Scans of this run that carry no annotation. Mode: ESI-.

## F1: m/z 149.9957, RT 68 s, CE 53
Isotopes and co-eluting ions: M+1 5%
strong (>30%): 91.9918 84.5698 132.9592 123.6685 131.5454 78.4063 67.5250 50.6140

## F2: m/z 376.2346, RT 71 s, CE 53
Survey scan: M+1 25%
strong (>30%): 61.9883 91.9910
medium (5-30%): 258.2119 89.0228

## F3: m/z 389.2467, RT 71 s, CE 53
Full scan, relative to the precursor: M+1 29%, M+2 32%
strong (>30%): 96.9608 333.8819 357.7716 79.9582 373.1508 56.9935

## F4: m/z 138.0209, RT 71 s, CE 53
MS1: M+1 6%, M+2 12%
strong (>30%): 91.9922 138.0209 108.0230
medium (5-30%): 53.3516

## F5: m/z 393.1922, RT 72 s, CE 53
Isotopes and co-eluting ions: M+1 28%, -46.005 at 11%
strong (>30%): 91.9927 61.9886 125.0625 266.8099 393.1923 208.2516 73.9038 68.0678

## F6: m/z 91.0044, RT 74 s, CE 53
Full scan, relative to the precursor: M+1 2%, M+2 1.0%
strong (>30%): 67.9660 83.0381 86.8768

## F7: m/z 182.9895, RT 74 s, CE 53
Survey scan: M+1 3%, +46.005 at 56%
strong (>30%): 68.9959
medium (5-30%): 112.9871

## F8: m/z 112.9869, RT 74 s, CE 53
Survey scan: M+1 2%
strong (>30%): 68.9958
weak (<5%): 112.9868 91.9928

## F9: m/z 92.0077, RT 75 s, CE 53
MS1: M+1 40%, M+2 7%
strong (>30%): 62.7915 62.4881 61.1161 80.4166 86.0479

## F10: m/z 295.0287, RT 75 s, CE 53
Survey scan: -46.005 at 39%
strong (>30%): 91.9908 152.9695 150.9898
medium (5-30%): 93.0024 265.7855 265.1838 240.2365 60.0741

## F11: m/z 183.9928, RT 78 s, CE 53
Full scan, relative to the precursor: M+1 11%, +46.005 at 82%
strong (>30%): 68.9958 69.9992
medium (5-30%): 113.9904 112.9869
weak (<5%): 91.9925

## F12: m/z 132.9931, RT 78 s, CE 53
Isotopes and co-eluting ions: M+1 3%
strong (>30%): 68.9958
medium (5-30%): 112.9871 91.9899 71.8960 77.8775

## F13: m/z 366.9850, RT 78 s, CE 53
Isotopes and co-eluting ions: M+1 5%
strong (>30%): 68.9958
medium (5-30%): 112.9873 182.9901 181.8945
weak (<5%): 313.1215

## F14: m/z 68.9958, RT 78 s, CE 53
strong (>30%): 67.1242

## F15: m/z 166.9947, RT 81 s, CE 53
strong (>30%): 68.9959 91.9932 91.9878
medium (5-30%): 104.1404

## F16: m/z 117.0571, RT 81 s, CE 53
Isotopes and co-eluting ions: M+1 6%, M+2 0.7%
strong (>30%): 117.0572 71.0504
weak (<5%): 59.0138 115.0414 91.9910

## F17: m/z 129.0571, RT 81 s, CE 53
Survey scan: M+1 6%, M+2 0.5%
strong (>30%): 129.0573
medium (5-30%): 84.9437 109.7970 80.1547 93.6327 55.2275 68.0508 53.7238 83.8399 58.5036 53.1763

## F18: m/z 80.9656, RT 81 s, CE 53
strong (>30%): 80.9657

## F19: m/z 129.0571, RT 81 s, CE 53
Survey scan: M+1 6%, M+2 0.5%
strong (>30%): 85.0665
medium (5-30%): 69.0347
weak (<5%): 91.9919 83.9938

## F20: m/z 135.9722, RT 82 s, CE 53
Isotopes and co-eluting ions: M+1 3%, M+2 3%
strong (>30%): 135.9724 80.9656
medium (5-30%): 91.9919 79.9578 105.9622 105.9687

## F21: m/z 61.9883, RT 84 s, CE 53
strong (>30%): 61.9883

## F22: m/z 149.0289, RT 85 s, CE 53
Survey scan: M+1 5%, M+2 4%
strong (>30%): 91.9899 149.0291 103.0415
medium (5-30%): 77.9966 50.9166

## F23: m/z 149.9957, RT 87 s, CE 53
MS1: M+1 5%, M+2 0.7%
strong (>30%): 149.9963 106.0063
medium (5-30%): 91.9926 65.9342 84.9782 77.8851

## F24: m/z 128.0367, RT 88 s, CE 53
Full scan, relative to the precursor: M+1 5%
strong (>30%): 128.0369 91.9920
medium (5-30%): 105.0040 51.0365

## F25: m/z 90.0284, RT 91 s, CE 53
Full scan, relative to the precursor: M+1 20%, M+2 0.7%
strong (>30%): 90.0286
weak (<5%): 72.0175 88.0128

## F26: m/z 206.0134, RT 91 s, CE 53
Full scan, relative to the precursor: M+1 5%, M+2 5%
strong (>30%): 80.9657

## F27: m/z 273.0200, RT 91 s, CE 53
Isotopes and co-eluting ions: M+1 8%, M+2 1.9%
strong (>30%): 68.9958 89.0252
medium (5-30%): 112.9872
weak (<5%): 182.9895

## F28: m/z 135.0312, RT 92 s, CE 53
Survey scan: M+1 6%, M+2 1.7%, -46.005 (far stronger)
strong (>30%): 89.0252

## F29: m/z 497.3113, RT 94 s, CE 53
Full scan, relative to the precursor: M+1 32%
strong (>30%): 89.0251
medium (5-30%): 96.9610 389.2712 79.9578 80.9654 407.2767 151.8511 277.9137 248.1859 149.0793 73.0170
weak (<5%): 53.9197

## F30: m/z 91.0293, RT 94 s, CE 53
strong (>30%): 91.0294
medium (5-30%): 63.2468 54.8384 80.2491 72.9253 51.8852

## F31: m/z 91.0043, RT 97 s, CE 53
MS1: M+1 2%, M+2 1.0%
strong (>30%): 78.0877 79.2701 59.3167 67.7041

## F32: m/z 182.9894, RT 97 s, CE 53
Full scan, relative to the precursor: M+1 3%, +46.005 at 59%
strong (>30%): 68.9959
medium (5-30%): 112.9872

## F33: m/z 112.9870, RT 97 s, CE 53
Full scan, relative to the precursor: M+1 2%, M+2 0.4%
strong (>30%): 68.9958
weak (<5%): 112.9870

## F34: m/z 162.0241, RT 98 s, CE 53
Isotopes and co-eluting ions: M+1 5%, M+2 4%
strong (>30%): 97.2093 60.2269

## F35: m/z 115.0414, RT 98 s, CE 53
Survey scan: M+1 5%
strong (>30%): 91.9916 115.0414
medium (5-30%): 64.4621 74.9682 87.2213 71.8416 65.4277 63.2289 52.3651

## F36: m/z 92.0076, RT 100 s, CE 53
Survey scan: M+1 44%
strong (>30%): 86.6997 82.8731 54.9829 56.4358

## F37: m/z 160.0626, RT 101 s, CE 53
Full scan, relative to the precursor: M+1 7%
strong (>30%): 88.0412 160.0631 91.9905 124.0792 124.9826

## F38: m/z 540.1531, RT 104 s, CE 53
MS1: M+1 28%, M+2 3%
strong (>30%): 121.0310 119.0517 93.0354 79.9578 321.0439
medium (5-30%): 241.0876 135.0468 91.0562 91.9931 80.9657 65.0397
weak (<5%): 515.3116 374.1276 82.8867

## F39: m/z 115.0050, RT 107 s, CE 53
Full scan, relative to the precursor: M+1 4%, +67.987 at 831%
strong (>30%): 71.0140
medium (5-30%): 115.0050
weak (<5%): 91.9909

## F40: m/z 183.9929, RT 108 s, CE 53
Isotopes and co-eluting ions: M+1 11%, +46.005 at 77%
strong (>30%): 68.9958 69.9992
medium (5-30%): 113.9904 91.9910 112.9872
weak (<5%): 87.0431 56.8962

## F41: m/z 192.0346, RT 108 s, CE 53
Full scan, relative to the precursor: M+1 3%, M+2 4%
strong (>30%): 114.0576 170.8189 91.9915 101.9303

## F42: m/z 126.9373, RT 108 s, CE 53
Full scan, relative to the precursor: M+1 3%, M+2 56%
strong (>30%): 82.9466
medium (5-30%): 91.9926 85.0400 90.0888 97.0998

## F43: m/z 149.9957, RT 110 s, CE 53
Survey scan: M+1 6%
strong (>30%): 149.9961
medium (5-30%): 116.4638 103.2362 75.9990 75.5655

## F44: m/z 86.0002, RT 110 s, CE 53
strong (>30%): 86.0002
medium (5-30%): 72.4826

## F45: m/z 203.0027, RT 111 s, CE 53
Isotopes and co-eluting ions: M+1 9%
strong (>30%): 93.0355 121.0310
medium (5-30%): 91.9902 123.0466 79.9578 191.9867 85.9568

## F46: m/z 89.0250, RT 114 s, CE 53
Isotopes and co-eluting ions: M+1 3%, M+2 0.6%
strong (>30%): 89.0252
weak (<5%): 71.0140 87.0093

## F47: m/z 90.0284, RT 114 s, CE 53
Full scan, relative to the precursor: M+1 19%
strong (>30%): 90.0285
medium (5-30%): 72.0172
weak (<5%): 85.9315 60.0344

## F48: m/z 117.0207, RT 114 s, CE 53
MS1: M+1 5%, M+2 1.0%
strong (>30%): 74.0331 73.0297
medium (5-30%): 100.0132

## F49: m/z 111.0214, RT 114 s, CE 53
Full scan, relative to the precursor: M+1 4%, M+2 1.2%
strong (>30%): 111.0215
weak (<5%): 79.9578 76.4084 63.3044 78.3304 68.4462 56.4233

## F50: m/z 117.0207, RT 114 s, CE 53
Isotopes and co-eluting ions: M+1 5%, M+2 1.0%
strong (>30%): 75.0339 73.0297
medium (5-30%): 101.0139 74.0334 91.9931 91.9877
weak (<5%): 99.0101 88.0053

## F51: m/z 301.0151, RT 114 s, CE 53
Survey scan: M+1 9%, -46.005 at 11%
strong (>30%): 73.0297 117.0208
medium (5-30%): 68.9960 99.0097
weak (<5%): 78.9596 79.9585

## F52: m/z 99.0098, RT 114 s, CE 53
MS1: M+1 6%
strong (>30%): 99.0098 91.9904
medium (5-30%): 55.0188 57.9755

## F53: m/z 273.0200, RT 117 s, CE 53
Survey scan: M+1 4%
strong (>30%): 68.9959 89.0251
medium (5-30%): 112.9870 91.9918
weak (<5%): 175.1135 157.0557 169.7891 52.9587 56.9235

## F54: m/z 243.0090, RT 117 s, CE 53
strong (>30%): 142.0675 91.9922 112.9889 171.7912 144.9666
medium (5-30%): 54.9026

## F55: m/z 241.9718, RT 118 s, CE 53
strong (>30%): 57.9756
medium (5-30%): 91.9888 91.9943
weak (<5%): 148.9361

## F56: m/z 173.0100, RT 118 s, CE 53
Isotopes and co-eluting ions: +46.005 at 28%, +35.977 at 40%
strong (>30%): 91.9887 71.0142 91.9939 79.9119 65.0116 59.0270

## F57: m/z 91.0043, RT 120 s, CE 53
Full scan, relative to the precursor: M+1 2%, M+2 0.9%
strong (>30%): 66.6767 66.8553 51.1883 53.6963 52.7250

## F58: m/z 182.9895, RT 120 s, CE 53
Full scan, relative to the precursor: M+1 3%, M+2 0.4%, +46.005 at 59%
strong (>30%): 68.9959
medium (5-30%): 112.9871

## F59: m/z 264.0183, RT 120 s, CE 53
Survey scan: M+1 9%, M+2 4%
strong (>30%): 57.9756

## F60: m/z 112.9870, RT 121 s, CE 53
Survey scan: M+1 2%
strong (>30%): 68.9958
weak (<5%): 112.9871 91.9919

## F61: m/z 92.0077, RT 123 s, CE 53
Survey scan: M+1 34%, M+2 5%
strong (>30%): 75.9805 63.0078 60.0701

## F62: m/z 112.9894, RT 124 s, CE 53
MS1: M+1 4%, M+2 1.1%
strong (>30%): 68.9958
weak (<5%): 112.9876 72.9934

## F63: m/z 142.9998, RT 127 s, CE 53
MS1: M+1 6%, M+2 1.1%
strong (>30%): 87.0096 72.9935 59.0139 71.0142 91.9937 115.0047 115.9221 81.1029

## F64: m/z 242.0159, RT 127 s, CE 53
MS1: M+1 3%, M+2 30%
strong (>30%): 144.0040 113.9923 174.0139 71.0145 59.0139 112.9899 91.9927 75.9783 150.1015 143.0009 211.7534 118.9448 169.8725 72.0178 54.0431

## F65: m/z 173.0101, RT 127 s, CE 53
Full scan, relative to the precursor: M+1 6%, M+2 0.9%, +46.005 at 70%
strong (>30%): 144.0034 113.9926 125.9927 72.0175 59.0139 91.9908 97.0440 99.0910 154.1828 100.0136 71.0141 74.9141 111.9488 99.0287
medium (5-30%): 145.8669

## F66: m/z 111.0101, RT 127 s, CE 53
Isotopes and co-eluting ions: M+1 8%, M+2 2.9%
strong (>30%): 83.0147 91.9921 55.0190 111.0100
medium (5-30%): 81.9065

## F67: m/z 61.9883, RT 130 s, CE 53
strong (>30%): 61.9883

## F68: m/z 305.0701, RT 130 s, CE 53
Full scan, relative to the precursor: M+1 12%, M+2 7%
strong (>30%): 96.9611
medium (5-30%): 79.9577 59.0137 305.0713 91.9901
weak (<5%): 91.9953 225.1136 113.9620 75.9634 103.0759 65.0937

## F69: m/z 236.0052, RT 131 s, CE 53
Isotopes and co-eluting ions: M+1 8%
strong (>30%): 61.9884
medium (5-30%): 56.3730 198.2524 79.2787

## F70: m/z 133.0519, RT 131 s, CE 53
strong (>30%): 68.9958 71.0140
medium (5-30%): 112.9871 105.0954

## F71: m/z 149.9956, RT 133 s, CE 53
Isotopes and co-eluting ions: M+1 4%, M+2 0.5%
strong (>30%): 149.9956 91.9901 106.0064
medium (5-30%): 119.1204 93.9726 67.0175 70.0895

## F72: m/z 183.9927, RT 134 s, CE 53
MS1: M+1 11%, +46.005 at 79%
strong (>30%): 68.9958 69.9993 113.9903
medium (5-30%): 91.9926 112.9874

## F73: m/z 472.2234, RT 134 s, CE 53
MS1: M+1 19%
strong (>30%): 88.0411 472.2249
medium (5-30%): 187.1084 129.8845 86.0955 183.0753 52.0731

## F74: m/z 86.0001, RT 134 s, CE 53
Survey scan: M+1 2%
strong (>30%): 86.0002
medium (5-30%): 67.3731 62.9746 55.1464 57.4615

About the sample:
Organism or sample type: Mus musculus
MS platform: Thermo Q Exactive Orbitrap
Preparation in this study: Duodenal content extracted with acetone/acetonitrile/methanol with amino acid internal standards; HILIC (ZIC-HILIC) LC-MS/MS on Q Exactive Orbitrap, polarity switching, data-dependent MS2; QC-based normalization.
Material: duodenum intestinal content
Run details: chromatography: HILIC; Merck SeQuant ZIC-HILIC (150 x 2.1 mm, 5 µm)
Study: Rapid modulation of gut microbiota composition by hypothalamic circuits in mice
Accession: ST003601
